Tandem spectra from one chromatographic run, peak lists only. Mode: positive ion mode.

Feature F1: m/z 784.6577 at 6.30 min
strong (>30%): 184.0733 185.0765
medium (5-30%): 125.0005 186.0781 782.0538
weak (<5%): 86.0979

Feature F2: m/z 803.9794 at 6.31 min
strong (>30%): 184.0728 758.5660 782.5656 783.5710
medium (5-30%): 185.0757 621.4830 745.4743 784.5732
weak (<5%): 759.5549

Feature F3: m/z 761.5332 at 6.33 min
strong (>30%): 184.0739 185.0767 186.0783
weak (<5%): 86.0973 125.0002 187.0805 759.1265 759.5689

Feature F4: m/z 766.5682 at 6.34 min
strong (>30%): 184.0739 625.5103 758.5687 766.5612
medium (5-30%): 623.5008 624.5070
weak (<5%): 580.5356 581.5425

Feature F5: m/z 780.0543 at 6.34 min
strong (>30%): 184.0740 758.5679 759.5727 760.5753
medium (5-30%): 185.0765 597.4854 721.4751
weak (<5%): 761.5746

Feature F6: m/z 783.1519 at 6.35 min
strong (>30%): 184.0735
medium (5-30%): 125.0006 185.0764
weak (<5%): 86.0979 780.0527 781.0526

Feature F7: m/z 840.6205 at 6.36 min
strong (>30%): 782.5690
medium (5-30%): 184.0738 840.6173
weak (<5%): 655.5651

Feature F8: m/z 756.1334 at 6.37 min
strong (>30%): 184.0730
weak (<5%): 125.0004 185.0775

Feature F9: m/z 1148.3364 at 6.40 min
strong (>30%): 758.5676 780.5498
medium (5-30%): 184.0735 721.4830 759.5714 781.5508 1148.3375
weak (<5%): 597.4804

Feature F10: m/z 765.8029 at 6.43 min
strong (>30%): 624.5060
medium (5-30%): 580.5356 623.5015
weak (<5%): 579.5347

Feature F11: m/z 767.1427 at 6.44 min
strong (>30%): 758.5676
medium (5-30%): 184.0738 759.5716

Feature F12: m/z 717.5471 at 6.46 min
strong (>30%): 576.5049
medium (5-30%): 184.0735 575.5005

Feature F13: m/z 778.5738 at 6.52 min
strong (>30%): 637.5165 778.5648
medium (5-30%): 184.0734
weak (<5%): 579.5341 758.5662

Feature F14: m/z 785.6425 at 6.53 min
strong (>30%): 184.0732 185.0758
medium (5-30%): 125.0005 184.9630 783.0652
weak (<5%): 86.0983 184.8503 185.8160 496.3388 497.3427 602.5200

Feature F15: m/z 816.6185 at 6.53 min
strong (>30%): 184.0737 758.5668
medium (5-30%): 675.5323 808.5854
weak (<5%): 631.5635

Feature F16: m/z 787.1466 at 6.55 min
strong (>30%): 184.0737 185.0766
medium (5-30%): 186.0780 784.5826
weak (<5%): 124.9999 772.5828 784.0634

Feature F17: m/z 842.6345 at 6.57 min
strong (>30%): 784.5835
medium (5-30%): 184.0739 842.6362

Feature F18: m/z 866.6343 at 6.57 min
strong (>30%): 808.5836
medium (5-30%): 184.0737 866.6354

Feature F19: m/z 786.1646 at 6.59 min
strong (>30%): 184.0732 185.0764
medium (5-30%): 125.0002 186.0776
weak (<5%): 86.0975 783.0618 784.0612

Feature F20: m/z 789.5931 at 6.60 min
strong (>30%): 731.6011 789.5909
medium (5-30%): 184.0730 730.4828
weak (<5%): 185.0762 186.0771 187.0807 604.5323 606.4940 772.5749 784.5790

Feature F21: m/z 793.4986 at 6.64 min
strong (>30%): 184.0737 784.5833 785.5869
medium (5-30%): 185.0765 652.5360 735.5702
weak (<5%): 125.0000 758.5718 786.5884 791.0455

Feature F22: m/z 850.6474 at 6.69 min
strong (>30%): 792.5869
medium (5-30%): 184.0735

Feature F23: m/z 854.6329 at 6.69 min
strong (>30%): 796.5823
medium (5-30%): 184.0727 854.6333

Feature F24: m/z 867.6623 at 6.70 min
strong (>30%): 809.5848
medium (5-30%): 184.0730 808.5820

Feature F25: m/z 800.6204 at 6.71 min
strong (>30%): 742.5721 800.6111
medium (5-30%): 184.0735
weak (<5%): 772.5841 773.5831

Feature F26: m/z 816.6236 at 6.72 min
strong (>30%): 184.0737 758.5685
weak (<5%): 550.3311 631.5645 757.5092

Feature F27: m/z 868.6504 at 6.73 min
strong (>30%): 810.5981
medium (5-30%): 184.0736 868.6504

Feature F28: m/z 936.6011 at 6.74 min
strong (>30%): 742.5710
medium (5-30%): 184.0736 936.6002

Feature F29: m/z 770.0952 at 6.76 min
strong (>30%): 184.0741 760.5804 761.5838 762.5869
medium (5-30%): 185.0771
weak (<5%): 763.5914

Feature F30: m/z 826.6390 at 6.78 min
strong (>30%): 768.5836 826.6426
medium (5-30%): 184.0733

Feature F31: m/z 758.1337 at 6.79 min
strong (>30%): 184.0735
weak (<5%): 124.9997 185.0763

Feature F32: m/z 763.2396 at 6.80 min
strong (>30%): 184.0735 185.0763
medium (5-30%): 186.0779
weak (<5%): 86.0977 125.0003 187.0811 761.1389

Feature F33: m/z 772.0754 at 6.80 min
strong (>30%): 184.0736 760.5815 761.5865
medium (5-30%): 599.4974 723.4901 724.4956 772.0765
weak (<5%): 146.9827 185.0770 504.3446 600.5142 762.5934 766.5742

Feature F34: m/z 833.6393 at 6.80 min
strong (>30%): 184.0732 833.6484
medium (5-30%): 650.5125 774.5131 810.5987
weak (<5%): 86.0965 125.0025 185.0767 760.5843 773.4855 775.5728 811.6163 831.8943

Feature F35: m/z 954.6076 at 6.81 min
strong (>30%): 760.5830
medium (5-30%): 184.0733 954.6080

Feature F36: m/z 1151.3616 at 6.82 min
strong (>30%): 760.5834 782.5648 1151.3623
medium (5-30%): 184.0730 723.4880 761.5834 783.5701
weak (<5%): 599.5029 745.5796 746.5936 748.5833

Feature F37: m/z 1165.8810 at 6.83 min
strong (>30%): 760.5839 761.5873 810.5990 811.5994
medium (5-30%): 184.0732 762.5876 835.5976
weak (<5%): 734.5591 735.5733 768.5814 782.5560 794.6112 834.5993 836.6094 1165.8789

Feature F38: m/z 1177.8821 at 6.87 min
strong (>30%): 760.5813 761.5848 834.5981 835.5976
medium (5-30%): 184.0729
weak (<5%): 762.5880

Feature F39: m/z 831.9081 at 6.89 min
strong (>30%): 184.0736 810.5974 811.6017
medium (5-30%): 812.6078
weak (<5%): 185.0758

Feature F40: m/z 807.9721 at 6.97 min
strong (>30%): 184.0735 786.5975 787.6004
medium (5-30%): 788.6026
weak (<5%): 185.0764 625.5146 749.5083

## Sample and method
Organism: Homo sapiens
Clinical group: bipolar disorder (type I)
Method: positive mode QTOF
Material: fasted plasma
Data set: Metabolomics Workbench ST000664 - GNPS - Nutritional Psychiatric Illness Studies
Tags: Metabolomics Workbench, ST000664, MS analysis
